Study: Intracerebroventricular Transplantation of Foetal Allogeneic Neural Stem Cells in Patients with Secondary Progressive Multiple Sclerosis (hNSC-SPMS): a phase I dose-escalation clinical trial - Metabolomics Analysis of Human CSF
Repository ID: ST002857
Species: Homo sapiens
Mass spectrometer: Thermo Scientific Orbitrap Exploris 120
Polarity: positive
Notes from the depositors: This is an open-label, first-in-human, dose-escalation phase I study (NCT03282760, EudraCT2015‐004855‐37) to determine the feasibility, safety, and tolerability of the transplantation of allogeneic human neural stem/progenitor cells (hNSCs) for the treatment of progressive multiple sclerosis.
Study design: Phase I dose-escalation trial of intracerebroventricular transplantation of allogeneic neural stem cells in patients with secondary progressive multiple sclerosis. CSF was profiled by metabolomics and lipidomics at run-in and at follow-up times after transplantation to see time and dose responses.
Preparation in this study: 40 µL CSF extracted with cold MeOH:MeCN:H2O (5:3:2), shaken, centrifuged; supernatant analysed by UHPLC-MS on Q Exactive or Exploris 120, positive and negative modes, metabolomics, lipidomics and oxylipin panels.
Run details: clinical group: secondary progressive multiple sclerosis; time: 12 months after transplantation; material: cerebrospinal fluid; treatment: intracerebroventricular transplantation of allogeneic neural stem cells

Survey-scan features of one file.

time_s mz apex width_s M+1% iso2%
1 68.9935 3.9e5 1 - -
2 90.5073 7.0e5 2 - -
2 138.4800 1.6e5 5 - -
2 181.9959 7.8e4 2 - -
3 89.0084 3.6e5 14 - -
3 119.0294 1.2e5 2 - -
3 96.0110 4.5e4 2 - -
3 183.9822 4.4e4 4 - -
3 109.0226 3.0e5 3 - -
3 328.9155 1.2e5 4 - -
3 234.1320 8.1e4 6 - -
3 318.8866 7.7e4 6 - -
3 264.8728 6.4e4 5 - -
3 112.5279 6.6e5 8 - -
3 126.9721 3.3e5 3 - -
3 108.0151 1.6e5 5 - -
3 114.9643 1.1e5 7 - -
3 86.0064 1.0e5 5 - -
3 152.9949 1.0e5 8 - -
3 87.5057 6.7e4 5 - -
3 300.0551 6.3e4 5 - -
3 158.9722 5.1e4 9 - -
3 173.9848 4.3e4 5 - -
3 160.9644 2.0e5 7 - -
3 90.0054 1.7e5 5 - -
3 119.0295 1.6e5 2 - -
3 142.9591 1.2e5 6 - -
3 101.0199 9.4e4 3 - -
3 149.9880 8.8e4 4 - -
3 170.4880 8.5e4 7 - -
3 160.9725 7.8e4 6 - -
3 77.0011 6.6e4 6 - -
3 449.2942 5.6e4 9 - -
3 119.5174 5.2e4 4 - -
3 286.8920 4.6e4 6 - -
4 68.9935 6.7e5 4 - -
4 139.9633 3.3e5 7 - -
4 180.9898 3.2e5 6 - -
4 167.9985 2.4e5 6 - -
4 188.0004 1.4e5 8 - -
4 201.9909 1.2e5 7 - -
4 582.2077 7.6e4 10 43 -
4 259.0286 6.7e4 5 - -
4 247.9433 5.1e4 5 - -
4 196.9937 4.3e4 8 - -
4 287.8889 6.0e5 5 - -
4 305.8994 1.6e5 5 - -
4 102.1279 1.5e5 7 - -
4 105.0164 1.3e5 5 - -
4 112.9670 1.2e5 8 - -
4 97.9690 6.9e4 6 - -
4 193.9891 5.5e4 4 - -
4 177.9797 5.3e4 8 - -
4 163.9838 4.9e4 5 - -
4 111.9685 2.7e5 7 - -
4 116.5243 1.3e5 3 - -
4 155.9744 1.2e5 5 - -
4 331.9155 8.7e4 9 - -
4 285.8935 8.6e4 5 - -
4 178.9750 8.4e4 7 - -
4 117.5302 7.8e4 7 - -
4 78.5005 7.2e4 5 - -
4 129.9790 6.9e4 5 - -
4 508.1887 4.8e4 9 - -
4 179.4932 4.7e4 13 - -
4 173.9960 4.6e4 4 - -
4 161.4826 4.4e4 3 - -
4 249.5930 4.4e4 7 - -
5 101.0118 1.1e5 8 - -
5 172.0055 8.0e4 7 - -
5 138.9801 6.1e4 5 - -
5 125.9643 5.1e4 5 - -
5 246.8624 4.4e4 4 - -
5 86.5057 5.4e4 14 - -
5 145.0496 8.3e5 31 - -
5 115.9643 2.7e5 26 - -
5 79.9967 5.1e4 1 - -
5 112.5193 6.2e4 2 - -
5 191.0012 4.9e4 4 - -
5 100.0395 4.3e4 24 - -
5 197.9848 4.2e4 14 - -
6 290.8872 4.6e4 9 - -
6 171.1014 4.4e4 1 - -
6 181.9957 6.5e4 2 - -
6 68.9935 4.3e5 7 - -
7 467.8014 9.7e4 13 - -
7 100.5129 8.1e4 5 - -
7 113.0295 4.3e4 7 - -
7 165.9829 8.9e4 16 - -
7 98.0162 5.9e4 6 - -
8 161.9696 1.2e5 24 - -
8 125.5356 4.4e4 7 - -
8 370.3550 4.3e4 5 - -
8 100.0141 2.5e5 28 - -
9 201.9725 4.9e4 14 - -
9 119.0294 7.2e4 3 - -
10 485.8120 7.7e4 13 - -
10 466.8174 6.1e4 16 - -
10 114.0167 4.3e4 12 - -
11 119.0295 7.4e4 8 - -
